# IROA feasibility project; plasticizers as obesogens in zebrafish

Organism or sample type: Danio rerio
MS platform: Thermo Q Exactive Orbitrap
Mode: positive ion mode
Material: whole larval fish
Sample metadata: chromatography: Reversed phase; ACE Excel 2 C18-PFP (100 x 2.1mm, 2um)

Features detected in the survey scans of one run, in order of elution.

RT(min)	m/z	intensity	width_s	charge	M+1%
10.36	99.014	5.8e4	3	-	-
10.36	211.133	4.9e4	6	-	-
10.37	73.532	7.9e4	1	-	-
10.37	353.155	4.3e4	3	-	-
10.38	73.532	8.2e4	5	-	-
10.39	381.188	7.6e4	7	1	23
10.39	83.037	5.8e4	13	-	-
10.39	277.129	5.7e4	2	-	-
10.39	317.150	5.0e4	2	-	-
10.39	269.135	3.8e4	3	-	-
10.40	427.264	7.7e4	2	1	18
10.40	387.274	7.5e4	2	1	25
10.41	291.217	1.3e5	4	-	-
10.41	308.243	6.8e4	4	1	17
10.41	311.146	1.5e5	3	1	14
10.41	313.199	1.1e5	4	-	-
10.42	89.507	1.8e5	5	-	-
10.42	70.514	4.0e4	10	-	-
10.42	258.169	4.5e4	3	-	-
10.43	83.517	7.7e4	6	-	-
10.43	111.522	6.8e4	51	-	-
10.44	82.022	2.0e5	1	-	-
10.44	311.182	4.2e4	3	-	-
10.45	157.122	4.0e4	7	-	-
10.45	169.075	9.8e4	2	2	19
10.45	82.022	2.1e5	12	-	-
10.45	217.143	1.9e5	2	1	14
10.45	199.133	1.3e5	2	1	17
10.45	90.505	7.9e4	20	-	-
10.46	369.189	1.6e5	3	1	20
10.46	237.109	6.5e4	3	-	-
10.47	123.080	1.6e5	4	-	-
10.47	181.122	6.8e4	4	-	-
10.47	152.947	5.6e4	50	-	-
10.48	144.138	4.0e4	2	-	-
10.49	427.264	2.6e5	2	1	24
10.49	405.285	1.7e5	2	1	21
10.49	102.008	8.7e4	1	-	-
10.49	387.274	8.6e4	5	1	29
10.49	242.632	8.0e4	2	2	23
10.49	83.517	6.3e4	1	-	-
10.49	222.119	5.6e4	2	2	24
10.49	88.023	1.9e5	7	-	-
10.49	73.532	7.2e4	5	-	-
10.49	90.507	7.1e4	6	-	-
10.49	295.152	3.9e4	3	-	-
10.49	229.143	5.6e4	2	-	-
10.50	147.062	5.2e4	3	-	-
10.51	103.031	1.3e5	84	-	-
10.51	102.061	1.0e5	15	-	-
10.51	90.549	8.5e4	14	-	-
10.51	155.107	2.6e5	3	-	-
10.51	109.042	6.0e4	51	-	-
10.51	173.117	5.6e4	3	-	-
10.52	99.014	5.9e4	11	-	-
10.53	89.507	1.7e5	3	-	-
10.53	311.146	1.1e5	3	-	-
10.54	90.521	6.2e4	3	-	-
10.54	385.183	5.3e4	4	1	19
10.54	327.177	4.2e4	3	-	-
10.55	369.189	1.1e5	5	1	20
10.55	83.517	7.1e4	2	-	-
10.55	186.019	6.3e4	82	-	-
10.56	73.532	7.3e4	2	-	-
10.57	119.086	7.2e4	6	-	-
10.57	83.517	7.7e4	2	-	-
10.58	182.599	9.7e4	2	-	-
10.58	162.086	5.7e4	2	-	-
10.59	106.029	5.8e4	52	-	-
10.59	83.037	4.8e4	10	-	-
10.59	104.532	4.4e4	53	-	-
10.59	88.023	1.8e5	5	-	-
10.59	73.532	7.4e4	2	-	-
10.60	89.507	1.7e5	2	-	-
10.60	387.274	1.7e5	2	1	22
10.60	405.284	1.0e5	2	1	25
10.60	222.119	7.9e4	2	2	26
10.60	242.632	5.7e4	2	2	31
10.60	422.311	5.1e4	2	1	20
10.60	121.065	4.7e4	17	-	-
10.61	213.148	9.1e4	3	1	12
10.61	195.137	6.3e4	5	-	-
10.61	323.145	2.3e5	4	1	16
10.61	235.130	1.1e5	3	1	15
10.61	318.190	7.8e4	4	1	22
10.61	230.174	7.5e4	3	1	13
10.61	83.517	6.5e4	1	-	-
10.61	301.163	4.6e4	5	-	-
10.61	339.120	4.2e4	3	-	-
10.62	89.507	1.7e5	4	-	-
10.62	311.146	6.8e4	4	1	18
10.63	114.017	4.5e4	85	-	-
10.64	90.507	6.1e4	4	-	-
10.64	249.146	4.7e4	3	-	-
10.64	209.154	9.5e4	3	1	16
10.64	203.127	4.0e4	2	-	-
10.65	83.517	7.1e4	2	-	-
10.65	153.091	5.7e4	5	-	-
10.66	82.022	1.8e5	3	-	-
10.66	102.006	9.8e4	5	-	-
10.66	90.503	7.7e4	12	-	-
10.67	155.143	5.4e4	9	-	-
10.67	601.187	4.8e4	2	1	40
10.68	237.087	8.7e4	2	1	11
10.68	215.127	4.8e4	3	-	-
10.68	102.061	9.4e4	6	-	-
10.70	149.059	9.4e4	2	1	12
10.70	90.507	7.0e4	3	-	-
10.71	88.076	1.5e5	52	1	6
10.71	83.517	8.0e4	4	-	-
10.71	214.180	5.3e4	12	-	-
10.72	89.507	1.6e5	9	-	-
10.72	95.044	1.2e5	175	-	-
10.72	199.180	8.2e4	2	-	-
10.72	82.022	1.9e5	3	-	-
10.72	381.187	5.4e4	3	1	19
10.73	327.141	8.3e4	2	1	16
10.73	210.185	4.2e4	2	-	-
10.73	245.165	5.2e4	2	1	20
10.73	236.161	5.1e4	11	1	18
10.74	73.532	6.9e4	12	-	-
10.74	111.519	3.9e4	12	-	-
10.75	365.192	4.0e4	8	1	14
10.76	558.418	8.3e4	5	1	26
10.76	201.148	6.3e4	2	1	14
10.77	227.164	6.1e4	3	-	-
10.77	82.022	1.7e5	2	-	-
10.77	83.517	7.4e4	2	-	-
10.77	243.158	4.8e4	6	-	-
10.79	311.146	9.4e4	3	1	19
10.79	90.503	7.1e4	5	-	-
10.79	109.065	4.6e4	5	-	-
10.80	151.112	6.2e4	4	-	-
10.80	102.063	5.0e4	2	-	-
10.81	327.141	2.1e5	2	1	14
10.81	82.022	1.8e5	3	-	-
10.82	321.166	4.5e4	7	-	-
10.82	339.140	1.2e5	7	-	-
10.83	99.014	7.0e4	22	-	-
10.84	82.022	1.8e5	2	-	-
10.84	89.507	1.5e5	2	-	-
10.85	90.550	5.6e4	4	-	-
10.85	90.504	6.5e4	15	-	-
10.85	83.517	6.3e4	3	-	-
10.85	325.162	3.9e4	3	-	-
10.86	90.548	6.7e4	18	-	-
10.88	147.570	1.2e5	2	-	-
10.88	134.540	5.8e4	3	-	-
10.88	317.149	2.5e5	2	1	21
10.88	255.065	1.5e5	2	-	-
10.88	261.087	1.3e5	2	1	15
10.88	193.584	9.4e4	2	2	22
10.88	131.084	7.7e4	2	-	-
10.88	198.074	4.8e4	2	-	-
10.88	223.169	4.3e4	17	-	-
10.88	148.550	3.1e5	2	-	-
10.88	169.063	2.7e5	2	-	-
10.88	507.266	2.4e5	1	1	25
10.88	276.118	2.3e5	2	1	11
10.88	215.578	2.1e5	2	2	20
10.88	127.056	2.1e5	3	-	-
10.88	311.128	1.8e5	3	1	15
10.88	199.108	1.7e5	2	1	11
10.88	157.555	1.2e5	2	-	-
10.88	171.589	8.4e4	1	-	-
10.88	123.117	4.5e4	4	-	-
10.88	91.505	4.2e4	14	-	-
10.88	133.099	4.2e4	2	-	-
10.89	115.047	2.7e5	2	-	-
10.89	136.062	2.3e5	2	-	-
10.89	106.041	1.5e5	3	-	-
10.89	127.571	1.1e5	2	-	-
10.89	352.154	8.6e4	3	-	-
10.89	334.185	8.3e4	3	-	-
10.89	529.247	7.2e4	2	-	-
10.89	90.507	6.8e4	21	-	-
10.89	178.112	6.6e4	50	-	-
10.89	296.091	6.4e4	3	1	11
10.89	501.245	5.9e4	1	1	29
10.89	90.550	5.6e4	2	-	-
10.89	277.211	5.0e4	2	-	-
10.89	118.566	3.9e4	3	-	-
10.89	181.122	5.0e4	5	-	-
10.89	329.137	4.8e4	3	-	-
10.89	124.554	4.2e4	3	-	-
10.90	88.023	2.2e5	20	-	-
10.90	467.093	6.6e4	2	-	-
10.90	369.189	1.2e5	3	1	23
10.91	89.507	1.4e5	1	-	-
10.92	102.062	8.0e4	4	-	-
10.92	171.138	5.1e4	4	-	-
10.93	82.022	1.8e5	5	-	-
10.93	163.075	6.4e4	4	-	-
10.94	261.109	1.6e5	3	1	16
10.94	89.507	1.5e5	3	-	-
10.94	73.532	6.6e4	5	-	-
10.94	239.127	6.0e4	3	-	-
10.96	99.014	5.5e4	14	-	-
10.96	353.228	3.0e5	2	1	21
10.96	313.236	2.5e5	2	1	19
10.96	268.225	2.4e5	2	1	15
10.96	293.136	4.3e4	3	-	-
10.96	133.101	4.0e4	3	-	-
10.96	205.614	3.1e5	2	2	24
10.96	226.127	1.8e5	2	2	27
10.96	163.111	7.7e4	3	-	-
10.96	207.136	5.8e4	3	-	-
10.96	348.275	5.3e4	2	-	-
10.97	185.153	7.8e4	3	1	10
10.97	139.111	7.1e4	5	-	-
10.98	166.112	5.4e4	6	2	23
10.98	387.274	5.4e4	5	1	28
10.98	125.096	4.2e4	10	-	-
10.99	349.257	5.2e4	4	1	24
10.99	309.167	4.2e4	9	1	20
10.99	385.183	1.0e5	6	1	21
10.99	371.239	6.4e4	5	-	-
11.00	202.216	3.4e5	2	1	13
11.00	89.507	1.4e5	2	-	-
11.00	366.283	9.0e4	5	1	26
11.00	82.022	1.7e5	17	-	-
11.00	213.148	8.4e4	2	1	16
11.00	231.158	1.6e5	2	1	14
11.00	83.517	6.4e4	8	-	-
11.00	253.104	6.3e4	2	-	-
11.00	176.083	5.5e4	2	-	-
11.01	343.114	4.1e4	3	-	-
11.01	327.141	2.3e5	3	1	16
11.01	102.061	8.8e4	39	-	-
11.02	83.517	6.1e4	4	-	-
11.03	89.507	1.3e5	2	-	-
11.03	367.172	4.4e4	7	-	-
11.04	369.189	5.2e4	3	1	20
11.04	200.074	4.2e4	3	-	-
11.05	239.127	1.1e5	3	1	15
11.05	163.075	6.7e4	3	-	-
11.06	261.109	3.4e5	3	1	13
11.06	89.507	1.3e5	2	-	-
11.06	341.157	5.8e4	3	1	17
11.07	163.039	1.1e5	2	1	10
11.07	195.065	5.5e4	2	-	-
11.07	222.119	7.0e4	4	2	30
11.08	88.023	1.8e5	13	-	-
11.08	313.236	3.1e5	2	1	19
11.08	205.614	2.9e5	2	2	28
11.08	295.227	2.7e5	2	1	16
11.08	226.127	1.7e5	2	2	27
11.08	322.186	7.8e4	2	-	-
11.08	428.270	7.8e4	4	-	-
11.08	286.958	6.0e4	2	-	-
11.08	284.961	5.5e4	2	-	-
11.08	348.275	5.4e4	2	-	-
11.09	405.285	1.6e5	4	-	-
11.09	385.183	1.4e5	3	1	20
11.09	343.114	4.3e4	3	-	-
11.10	83.517	6.3e4	8	-	-
11.10	102.006	8.5e4	9	-	-
11.10	387.274	5.1e4	4	-	-
11.10	192.138	1.5e5	2	1	16
11.10	406.286	4.7e4	4	-	-
11.11	195.174	2.9e5	2	1	14
11.11	235.166	2.2e5	2	1	15
11.11	177.164	1.6e5	2	1	15
11.12	199.169	8.9e4	2	1	13
11.12	616.460	6.7e4	5	1	41
11.12	90.506	6.0e4	7	-	-
11.13	89.507	1.2e5	4	-	-
11.13	181.086	8.8e4	4	-	-
11.13	151.148	8.8e4	3	1	14
11.13	293.171	8.4e4	6	1	18
11.13	169.159	8.0e4	3	1	11
11.13	237.145	7.2e4	3	1	11
11.13	215.164	7.2e4	3	-	-
11.13	197.153	5.1e4	3	-	-
11.13	271.191	5.0e4	6	-	-
11.13	104.532	3.9e4	31	-	-
11.14	193.974	4.5e4	30	-	-
11.15	209.092	4.8e4	2	-	-
11.15	253.081	8.1e4	2	1	14
11.15	311.146	1.2e5	3	1	17
11.16	102.008	6.0e4	3	-	-
11.16	160.527	1.0e5	3	2	19
11.16	224.063	9.1e4	3	-	-
11.16	169.533	8.1e4	3	2	30
11.16	225.060	4.7e4	3	-	-
11.16	263.055	4.3e4	2	-	-
11.17	181.041	2.4e5	3	2	25
11.18	171.138	8.1e4	4	1	16
11.18	178.035	9.6e4	2	-	-
11.18	312.142	7.9e4	2	1	15
11.18	90.506	6.3e4	13	-	-
11.18	199.169	6.2e4	3	-	-
11.18	179.070	4.7e4	3	-	-
11.19	172.169	3.3e5	3	1	11
11.19	318.130	2.4e5	2	1	18
11.19	89.507	1.4e5	8	-	-
11.19	149.521	6.3e4	2	-	-
11.19	136.076	4.0e4	3	-	-
11.19	293.171	9.9e4	3	1	23
11.19	160.034	5.6e4	2	-	-
11.20	79.018	3.3e5	6	-	-
11.20	341.157	7.5e4	3	1	16
11.20	99.014	5.0e4	10	-	-
11.20	369.189	8.4e4	3	1	22
11.20	271.191	5.0e4	3	-	-
11.22	301.200	4.6e4	3	-	-
11.23	216.232	3.9e4	2	-	-
11.23	155.106	1.4e5	4	1	10
11.24	83.517	5.9e4	1	-	-
11.24	183.138	4.0e4	12	-	-
11.26	102.007	7.7e4	10	-	-
11.27	90.977	7.2e4	85	-	-
11.27	168.086	8.4e4	2	2	20
11.27	237.145	3.0e5	3	1	14
11.27	215.163	2.9e5	3	1	16
11.27	197.153	1.5e5	3	1	14
11.28	88.076	1.6e5	119	-	-
11.28	90.507	6.1e4	8	-	-
11.29	73.532	7.2e4	9	-	-
11.29	195.174	3.9e4	3	-	-
11.30	312.141	6.4e4	2	1	18
11.30	178.035	9.3e4	2	-	-
11.30	90.549	5.9e4	9	-	-
11.30	149.521	4.7e4	2	-	-
11.30	244.226	4.4e4	2	-	-
11.31	201.112	5.9e4	4	-	-
11.32	82.022	1.7e5	10	-	-
11.32	89.507	1.1e5	2	-	-
11.32	166.097	2.2e5	106	-	-
11.32	111.522	6.3e4	32	-	-
11.33	90.550	5.3e4	3	-	-
11.34	307.150	4.3e4	4	1	22
11.34	266.152	7.8e4	11	-	-
11.34	435.232	4.4e4	20	-	-
11.35	281.171	6.1e4	5	-	-
11.35	223.097	4.4e4	2	-	-
11.35	141.127	4.1e4	6	-	-
11.36	169.122	8.9e4	3	1	12
11.36	83.517	6.5e4	5	-	-
11.37	90.503	5.2e4	4	-	-
11.37	268.187	6.6e4	12	-	-
11.37	99.014	4.7e4	6	-	-
11.37	356.279	4.2e4	2	1	27
11.38	90.506	5.1e4	1	-	-
11.40	215.163	6.9e4	2	-	-
11.40	163.094	4.5e4	2	-	-
11.41	205.179	1.0e5	2	-	-
11.41	369.188	6.9e4	3	1	22
11.41	331.248	6.0e4	3	1	22
11.41	273.253	5.3e4	1	-	-
11.41	90.507	6.2e4	2	-	-
11.41	73.532	5.8e4	2	-	-
11.41	226.199	4.1e4	2	-	-
11.41	353.228	4.9e4	1	-	-
11.42	223.096	2.6e5	2	1	17
11.42	225.195	2.5e5	2	-	-
11.42	250.065	3.9e4	1	-	-
11.42	123.033	1.6e5	3	-	-
11.42	89.507	1.2e5	2	-	-
11.42	181.122	9.1e4	4	-	-
11.42	156.070	7.9e4	3	-	-
11.42	389.645	7.5e4	2	2	49
11.42	878.308	5.6e4	2	-	-
11.42	245.059	5.2e4	3	-	-
11.42	211.169	4.7e4	10	-	-
11.42	121.065	4.4e4	2	-	-
11.42	553.247	4.4e4	1	-	-
11.43	333.583	1.8e5	2	2	35
11.43	144.048	1.6e5	3	-	-
11.43	834.347	1.3e5	2	1	43
11.43	884.330	9.2e4	1	-	-
11.43	124.515	9.1e4	3	-	-
11.43	79.054	8.7e4	2	-	-
11.43	98.096	6.6e4	3	-	-
11.43	856.324	6.3e4	1	-	-
11.43	862.347	6.1e4	2	-	-
11.43	417.678	5.5e4	1	-	-
11.43	369.111	5.4e4	2	-	-
11.43	363.122	4.5e4	3	-	-
11.43	153.054	4.5e4	2	-	-
11.43	591.201	4.2e4	2	-	-
11.43	107.049	2.6e5	2	1	6
11.43	185.060	2.4e5	2	2	22
11.43	597.216	2.3e5	2	1	36
11.43	192.065	2.1e5	2	-	-
11.43	77.038	2.0e5	2	-	-
11.43	232.058	1.9e5	2	-	-
11.43	91.054	1.8e5	2	-	-
11.43	190.086	1.6e5	2	-	-
11.43	249.563	1.5e5	2	-	-
11.43	148.076	1.4e5	2	-	-
11.43	569.217	1.3e5	2	1	37
11.43	345.112	1.3e5	3	1	14
11.43	257.081	1.1e5	2	-	-
11.43	133.520	1.0e5	3	-	-
11.43	151.533	1.0e5	3	-	-
11.43	361.613	1.0e5	2	2	25
11.43	186.054	9.6e4	2	-	-
11.43	330.076	8.0e4	2	-	-
11.43	104.062	7.9e4	2	-	-
